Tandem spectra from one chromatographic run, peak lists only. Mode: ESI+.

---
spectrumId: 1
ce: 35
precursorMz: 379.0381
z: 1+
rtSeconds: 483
peakList:
  310.1315: 392
  311.0226: 1000

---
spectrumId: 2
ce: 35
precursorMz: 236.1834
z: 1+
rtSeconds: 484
peakList:
  151.0817: 57
  166.1933: 1000
  179.2197: 37
  180.1945: 155
  206.8958: 45
  218.1891: 49
  218.9684: 79

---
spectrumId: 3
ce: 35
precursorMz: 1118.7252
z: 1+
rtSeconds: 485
peakList:
  681.2786: 1000

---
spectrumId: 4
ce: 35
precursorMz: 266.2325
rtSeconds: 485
peakList:
  166.1959: 123
  167.2018: 66
  174.0461: 58
  175.1395: 35
  201.9962: 517
  207.1155: 36
  221.1206: 49
  222.9178: 64
  225.0519: 34
  237.9110: 1000
  239.1986: 44
  248.0500: 244
  249.0142: 224
  250.0963: 34
  251.0141: 163

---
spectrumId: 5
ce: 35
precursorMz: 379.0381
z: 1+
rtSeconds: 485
peakList:
  309.9808: 307
  310.9686: 1000

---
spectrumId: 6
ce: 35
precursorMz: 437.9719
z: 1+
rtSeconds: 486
peakList:
  393.9066: 1000
  420.0030: 75

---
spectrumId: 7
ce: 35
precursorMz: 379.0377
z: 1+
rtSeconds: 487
peakList:
  309.9998: 295
  311.0075: 1000

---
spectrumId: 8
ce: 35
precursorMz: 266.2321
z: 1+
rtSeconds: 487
peakList:
  166.1098: 130
  174.1498: 105
  195.2243: 33
  202.1163: 494
  223.1136: 33
  225.1130: 47
  238.0453: 1000
  248.0747: 193
  249.2101: 304
  251.0258: 122

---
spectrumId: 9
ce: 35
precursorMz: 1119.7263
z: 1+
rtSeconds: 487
peakList:
  778.1976: 1000

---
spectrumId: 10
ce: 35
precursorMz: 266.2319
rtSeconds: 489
peakList:
  166.0165: 183
  167.2092: 132
  174.1857: 111
  195.1806: 37
  202.0684: 454
  203.1241: 58
  223.1835: 48
  231.0863: 32
  236.1019: 51
  237.9587: 1000
  248.0961: 303
  249.2315: 80
  251.1206: 215
  256.8533: 30

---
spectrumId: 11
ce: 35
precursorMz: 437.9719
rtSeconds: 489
peakList:
  393.9582: 1000
  420.0454: 49

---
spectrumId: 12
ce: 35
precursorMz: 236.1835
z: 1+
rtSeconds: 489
peakList:
  122.1244: 40
  151.0925: 45
  159.0830: 265
  166.0765: 1000
  176.0612: 39
  177.1740: 82
  180.1981: 130
  218.0406: 50
  218.7533: 80

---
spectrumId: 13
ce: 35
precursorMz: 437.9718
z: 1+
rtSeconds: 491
peakList:
  393.9734: 1000
  419.9591: 53

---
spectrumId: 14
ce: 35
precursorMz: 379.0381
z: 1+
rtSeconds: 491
peakList:
  310.0114: 281
  310.9852: 1000

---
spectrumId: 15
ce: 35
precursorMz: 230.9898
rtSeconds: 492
peakList:
  116.0704: 121
  118.0553: 75
  130.0962: 126
  147.1748: 77
  148.0695: 67
  157.8582: 109
  159.0201: 356
  162.8742: 103
  168.9980: 297
  175.0547: 75
  185.0503: 577
  186.9272: 240
  189.0793: 72
  199.0800: 205
  202.1027: 237
  203.0822: 236
  213.1574: 1000
  214.1921: 211

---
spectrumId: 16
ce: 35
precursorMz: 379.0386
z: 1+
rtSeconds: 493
peakList:
  310.0500: 372
  310.9617: 1000

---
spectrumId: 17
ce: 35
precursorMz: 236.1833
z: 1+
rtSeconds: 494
peakList:
  126.1012: 37
  159.2095: 98
  166.1649: 1000
  172.0963: 126
  180.2325: 93
  208.2078: 44
  218.1513: 101
  218.8846: 36

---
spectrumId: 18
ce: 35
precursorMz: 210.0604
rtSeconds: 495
peakList:
  174.9304: 63
  192.9443: 1000

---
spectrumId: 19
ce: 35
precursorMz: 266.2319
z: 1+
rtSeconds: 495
peakList:
  164.1232: 41
  166.1947: 198
  167.1874: 54
  171.0362: 37
  174.1611: 118
  194.9625: 59
  202.1279: 534
  220.1088: 37
  223.0526: 58
  238.0126: 1000
  238.9828: 47
  248.0177: 121
  249.0216: 141
  251.2113: 125

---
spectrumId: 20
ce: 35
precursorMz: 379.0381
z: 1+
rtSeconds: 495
peakList:
  309.9958: 293
  310.9592: 1000

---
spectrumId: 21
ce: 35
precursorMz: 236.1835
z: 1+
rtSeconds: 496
peakList:
  159.1543: 129
  166.1124: 1000
  172.2136: 39
  176.1954: 43
  180.1776: 157
  189.9408: 52
  208.1778: 122
  218.0138: 267
  218.8050: 35
  221.1080: 34

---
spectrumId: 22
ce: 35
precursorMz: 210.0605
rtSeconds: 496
peakList:
  175.0114: 58
  192.9408: 1000

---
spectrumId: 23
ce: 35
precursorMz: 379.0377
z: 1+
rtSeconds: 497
peakList:
  310.1262: 385
  311.1094: 1000

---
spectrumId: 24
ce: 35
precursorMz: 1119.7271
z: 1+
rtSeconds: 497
peakList:
  358.5404: 652
  666.2035: 1000

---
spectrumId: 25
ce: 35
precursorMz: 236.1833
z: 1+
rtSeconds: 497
peakList:
  86.1216: 1000
  87.1700: 577
  166.1333: 43

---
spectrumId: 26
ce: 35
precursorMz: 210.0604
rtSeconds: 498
peakList:
  175.0450: 60
  192.8969: 1000

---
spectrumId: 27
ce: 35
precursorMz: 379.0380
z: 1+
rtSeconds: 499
peakList:
  310.0072: 315
  310.9747: 1000

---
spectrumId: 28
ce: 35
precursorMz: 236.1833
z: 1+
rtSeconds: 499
peakList:
  86.1223: 1000
  166.2061: 47

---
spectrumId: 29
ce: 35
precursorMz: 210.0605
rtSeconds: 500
peakList:
  175.0940: 65
  192.8892: 1000

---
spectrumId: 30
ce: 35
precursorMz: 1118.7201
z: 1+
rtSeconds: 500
peakList:
  486.5712: 1000

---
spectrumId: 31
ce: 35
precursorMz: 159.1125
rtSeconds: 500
peakList:
  97.0862: 56
  113.1138: 30
  117.0917: 61
  118.1606: 48
  131.1515: 87
  141.0614: 1000
  142.1529: 302
  149.9128: 154

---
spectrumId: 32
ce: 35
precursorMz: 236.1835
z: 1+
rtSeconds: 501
peakList:
  151.1284: 49
  159.0991: 43
  166.0825: 1000
  180.1796: 95
  190.9632: 31
  208.1866: 45
  217.9986: 135
  221.2715: 95

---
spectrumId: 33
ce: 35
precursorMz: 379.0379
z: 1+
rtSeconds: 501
peakList:
  310.0040: 333
  310.9486: 1000

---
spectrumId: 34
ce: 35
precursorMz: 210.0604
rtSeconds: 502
peakList:
  174.9750: 58
  192.9496: 1000

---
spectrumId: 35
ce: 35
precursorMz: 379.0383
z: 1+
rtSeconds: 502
peakList:
  310.1196: 430
  311.0357: 1000

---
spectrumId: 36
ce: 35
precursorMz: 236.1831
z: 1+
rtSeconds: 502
peakList:
  118.0218: 119
  122.8867: 344
  126.0461: 505
  145.9966: 139
  151.0504: 727
  162.1902: 290
  172.1863: 138
  179.2302: 372
  190.1019: 816
  194.1648: 330
  201.2171: 179
  204.1068: 305
  207.9995: 458
  213.0670: 244
  218.1343: 1000
  218.9609: 812
  221.1506: 544
  226.8178: 504

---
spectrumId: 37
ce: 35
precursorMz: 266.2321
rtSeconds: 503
peakList:
  119.0167: 31
  138.1555: 77
  166.1525: 151
  167.1206: 70
  173.9663: 94
  175.0219: 38
  183.9927: 58
  202.0406: 562
  220.1095: 42
  225.1686: 35
  236.1301: 60
  237.9156: 1000
  238.7899: 81
  248.1001: 136
  249.1159: 245
  251.1234: 108

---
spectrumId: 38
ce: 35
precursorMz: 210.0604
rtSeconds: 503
peakList:
  175.0260: 62
  192.9200: 1000

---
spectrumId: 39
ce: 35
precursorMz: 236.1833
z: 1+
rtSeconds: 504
peakList:
  151.1779: 53
  166.0842: 1000
  172.1969: 31
  175.9962: 39
  180.0462: 79
  191.1301: 46
  204.1001: 50
  218.1037: 151

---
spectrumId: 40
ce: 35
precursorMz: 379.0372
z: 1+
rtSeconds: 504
peakList:
  309.9654: 321
  310.9461: 1000

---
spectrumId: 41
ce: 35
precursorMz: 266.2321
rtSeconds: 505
peakList:
  138.1108: 43
  166.0257: 191
  167.1124: 165
  174.1244: 86
  175.1214: 41
  197.1532: 53
  202.0949: 689
  223.1894: 60
  224.0392: 35
  235.2478: 36
  238.0331: 1000
  239.0496: 67
  243.2769: 37
  248.0724: 366
  249.2042: 376
  250.2526: 68
  251.1319: 165

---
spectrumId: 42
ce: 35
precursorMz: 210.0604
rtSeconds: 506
peakList:
  175.0051: 60
  192.9584: 1000

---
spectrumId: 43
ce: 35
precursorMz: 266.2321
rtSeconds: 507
peakList:
  166.1524: 108
  167.1212: 81
  175.1765: 51
  194.2234: 38
  202.1024: 690
  203.0918: 59
  211.9368: 45
  219.9807: 74
  221.1340: 32
  223.1136: 55
  226.2481: 38
  238.0795: 1000
  239.1205: 74
  248.0674: 375
  249.1847: 373
  250.0531: 45
  251.0743: 235
  257.1470: 45

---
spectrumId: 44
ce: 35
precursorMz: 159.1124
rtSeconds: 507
peakList:
  96.9952: 76
  103.1168: 42
  114.0095: 41
  114.9596: 38
  117.0696: 89
  118.1132: 34
  130.9972: 130
  141.1148: 1000
  142.1669: 238
  150.1547: 71

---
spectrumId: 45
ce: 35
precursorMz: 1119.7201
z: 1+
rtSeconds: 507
peakList:
  893.3737: 1000

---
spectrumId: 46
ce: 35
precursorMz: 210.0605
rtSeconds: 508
peakList:
  175.0553: 57
  192.9136: 1000

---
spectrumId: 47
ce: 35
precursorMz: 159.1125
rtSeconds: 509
peakList:
  97.0852: 77
  117.0387: 110
  118.0612: 58
  131.0883: 134
  137.9967: 57
  141.0375: 1000
  142.1726: 291
  150.1242: 76

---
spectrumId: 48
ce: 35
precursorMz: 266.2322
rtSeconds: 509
peakList:
  118.0390: 50
  167.0939: 99
  201.9920: 513
  202.9176: 49
  220.2073: 33
  222.1166: 52
  223.1510: 51
  237.9110: 1000
  239.0918: 47
  248.0625: 152
  249.1913: 276
  251.0147: 85

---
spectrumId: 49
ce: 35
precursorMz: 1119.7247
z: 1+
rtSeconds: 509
peakList:
  876.7778: 384
  1092.5977: 1000

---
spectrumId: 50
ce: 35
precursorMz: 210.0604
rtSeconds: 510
peakList:
  175.0568: 60
  192.9393: 1000

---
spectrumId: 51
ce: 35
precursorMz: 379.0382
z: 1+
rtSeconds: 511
peakList:
  310.0336: 369
  310.9763: 1000

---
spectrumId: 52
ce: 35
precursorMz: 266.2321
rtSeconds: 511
peakList:
  166.1124: 80
  167.1885: 85
  192.0639: 38
  195.1629: 36
  201.9935: 452
  220.8953: 49
  223.1868: 66
  237.9540: 1000
  239.0932: 57
  248.2411: 122
  249.0592: 205
  251.2359: 248

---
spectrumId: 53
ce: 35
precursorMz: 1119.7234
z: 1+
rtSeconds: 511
peakList:
  455.1271: 1000
  887.8469: 360
  988.1654: 314
  1076.8881: 162

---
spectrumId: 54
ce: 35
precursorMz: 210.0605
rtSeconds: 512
peakList:
  174.9798: 67
  192.9211: 1000

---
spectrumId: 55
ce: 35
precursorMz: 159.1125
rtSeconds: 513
peakList:
  72.0871: 34
  96.9992: 113
  99.0402: 30
  113.0753: 33
  114.0913: 32
  115.1145: 92
  117.0008: 132
  118.1151: 67
  131.1343: 146
  141.0743: 1000
  142.1537: 245
  149.9605: 215

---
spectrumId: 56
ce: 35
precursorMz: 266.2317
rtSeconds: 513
peakList:
  119.1309: 31
  166.1311: 146
  168.1286: 35
  202.1252: 344
  218.1275: 33
  220.1754: 87
  223.0126: 65
  230.0072: 41
  235.0616: 33
  236.2421: 33
  237.9609: 1000
  239.0406: 97
  249.0931: 619
  251.0877: 146

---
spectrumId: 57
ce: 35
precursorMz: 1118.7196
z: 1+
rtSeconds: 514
peakList:
  1089.7283: 1000

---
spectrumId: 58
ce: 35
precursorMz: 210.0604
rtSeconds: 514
peakList:
  175.0120: 58
  192.9507: 1000

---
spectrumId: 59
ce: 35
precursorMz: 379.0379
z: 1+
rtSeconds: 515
peakList:
  309.9999: 314
  311.0145: 1000

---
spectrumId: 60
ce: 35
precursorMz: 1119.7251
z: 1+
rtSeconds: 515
peakList:
  799.2784: 1000
  1062.1736: 950

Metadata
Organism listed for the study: Brassica oleracea var. capitata
Acquired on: LTQ-FT (Thermo Fisher Scientific)
This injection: organism: Brassica oleracea var. capitata; tissue: leaf; cultivar: YR Tenkuu
Dataset: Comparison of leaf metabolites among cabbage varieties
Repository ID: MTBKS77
